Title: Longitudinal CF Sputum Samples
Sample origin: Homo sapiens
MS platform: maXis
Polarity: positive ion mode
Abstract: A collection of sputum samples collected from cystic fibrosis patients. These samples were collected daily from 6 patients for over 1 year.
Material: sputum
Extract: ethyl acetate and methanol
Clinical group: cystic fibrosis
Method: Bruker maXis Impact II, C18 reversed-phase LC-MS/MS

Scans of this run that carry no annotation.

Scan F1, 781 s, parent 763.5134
above 50% of base peak | 184.073
20-50% | 101.072
5-20% | 185.076
below 5% | 102.075 104.107 146.983 186.082 627.518 707.489 759.584 760.587 761.588

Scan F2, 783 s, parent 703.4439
above 50% of base peak | 184.075 685.439
20-50% | 339.288 551.330 607.393 663.454 686.438
5-20% | 135.116 185.075 266.286 337.274 340.299 364.260 439.199 495.265 687.443 701.407
below 5% | 109.101 137.134 457.193 552.572 688.450

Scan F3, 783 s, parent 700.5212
above 50% of base peak | 685.435
20-50% | 184.072 339.289 340.290 686.436
5-20% | 135.118 137.132 149.136 265.251 280.269 309.135 311.278 337.269 337.308 338.279 338.331 364.264 514.451 521.240 561.519 563.526 675.369

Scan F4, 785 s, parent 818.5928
above 50% of base peak | 184.073
20-50% | 818.592
5-20% | 146.979 154.100 156.144 157.138 158.098 158.117 159.111 198.973 613.536 615.569 633.620 635.518 685.432 754.518 757.500 758.516 759.514 809.151 815.605 816.586

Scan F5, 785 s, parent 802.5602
above 50% of base peak | 184.074 623.493
20-50% | 747.486
5-20% | 135.113 137.108 138.110 139.085 139.104 146.982 164.013 182.021 186.074 253.101 348.349 387.298 601.510 624.500 734.219 748.491 757.511 799.554 802.571

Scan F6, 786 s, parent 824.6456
above 50% of base peak | 184.074
20-50% | 166.097
5-20% | 86.098 124.088 125.000 146.983 158.103 163.094 163.121 164.119 165.107 185.075 389.301 685.429 686.436 763.550 821.634 821.704 822.536 822.629 824.644
below 5% | 458.231

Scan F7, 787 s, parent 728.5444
above 50% of base peak | 184.073 685.434
20-50% | 337.272 686.435
5-20% | 339.288 545.454 669.436 687.438
below 5% | 146.981 247.243 338.275 340.295 363.288 364.258 390.273 393.295 523.465 524.470 591.563 682.487 683.490 725.564

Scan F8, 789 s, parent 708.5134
above 50% of base peak | 184.074
5-20% | 185.077 495.266 551.328 552.329 607.389 608.396 663.449 664.456 706.543
below 5% | 186.080 439.207 496.267 553.328 609.399

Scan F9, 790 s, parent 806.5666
above 50% of base peak | 184.074 806.565
20-50% | 146.982 623.497 747.490
5-20% | 264.264 601.516 602.525 624.504 625.511 627.532 748.495 749.507
below 5% | 86.098 164.997 185.079 207.999 361.270 603.526 605.556 626.521 750.502

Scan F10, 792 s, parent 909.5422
above 50% of base peak | 283.018 909.541
5-20% | 124.093 184.076 283.206 627.523 628.528 629.550 649.513 907.529
below 5% | 245.153 247.164 284.021 285.024 285.991 286.985 301.032 627.581 630.557 631.620 650.519 652.550

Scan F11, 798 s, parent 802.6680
above 50% of base peak | 184.074
5-20% | 185.077 601.515 605.545 623.499 747.492 799.634 802.661
below 5% | 104.106 124.999 140.068 146.981 168.065 186.082 341.299 366.139 619.526 659.589 748.495 759.576 798.639 800.634

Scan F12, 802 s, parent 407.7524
above 50% of base peak | 163.016 184.074 335.165 336.169 337.180 355.194
20-50% | 125.002 174.989 181.026 256.008 313.210 329.193 331.215 333.146 347.191 351.164 353.179 365.192
5-20% | 104.109 241.054 273.089 311.181

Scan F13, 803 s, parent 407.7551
above 50% of base peak | 335.165 355.190
20-50% | 163.015 184.072 333.162 336.165 353.179
5-20% | 104.108 181.026 214.944 264.264 327.160 329.179 331.142 331.209 337.184 339.222 347.180 351.170 356.189 365.196 383.462

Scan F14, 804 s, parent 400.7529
above 50% of base peak | 255.998 274.009 331.216 335.169 337.209 339.225 355.194
20-50% | 165.012 181.028 184.075 206.936 240.116 269.993 303.185 307.049 313.202 337.181 343.187 355.233 357.236 358.231 383.165

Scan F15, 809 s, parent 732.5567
above 50% of base peak | 184.074
5-20% | 115.964 162.011 272.909 338.322 339.287 340.290 495.335 506.686 584.833 591.555 628.341 629.429 633.246 657.440 662.315 663.123 683.662 691.449 706.516 730.571 732.557

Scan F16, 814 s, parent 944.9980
above 50% of base peak | 822.664 944.987
20-50% | 86.098 341.311 354.897 424.835 563.500 615.731 725.386 742.081 758.004 760.222 764.660 773.379 785.551 804.294 837.056 850.444 855.816 860.741 865.390 942.304

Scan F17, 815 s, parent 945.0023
above 50% of base peak | 944.998
20-50% | 209.974 215.149 244.085 521.500 559.670 745.848 782.214 785.121 789.071 789.411 793.387 799.605 819.369 819.731 820.017 832.322 868.608 914.758 921.112 924.009 943.474

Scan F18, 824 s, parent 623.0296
above 50% of base peak | 540.006 623.024
20-50% | 110.077 262.900 329.952 330.932 357.406 364.988 393.976 402.736 425.862 436.504 440.029 445.893 452.774 475.987 477.991 480.270 513.016 519.276 553.216 605.820

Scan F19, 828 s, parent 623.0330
above 50% of base peak | 540.002 623.031
20-50% | 273.838 331.962 373.974 392.397 398.886 414.965 423.995 424.473 424.852 433.356 436.849 439.015 446.878 455.983 466.837 475.997 478.956 494.781 499.254
5-20% | 311.233
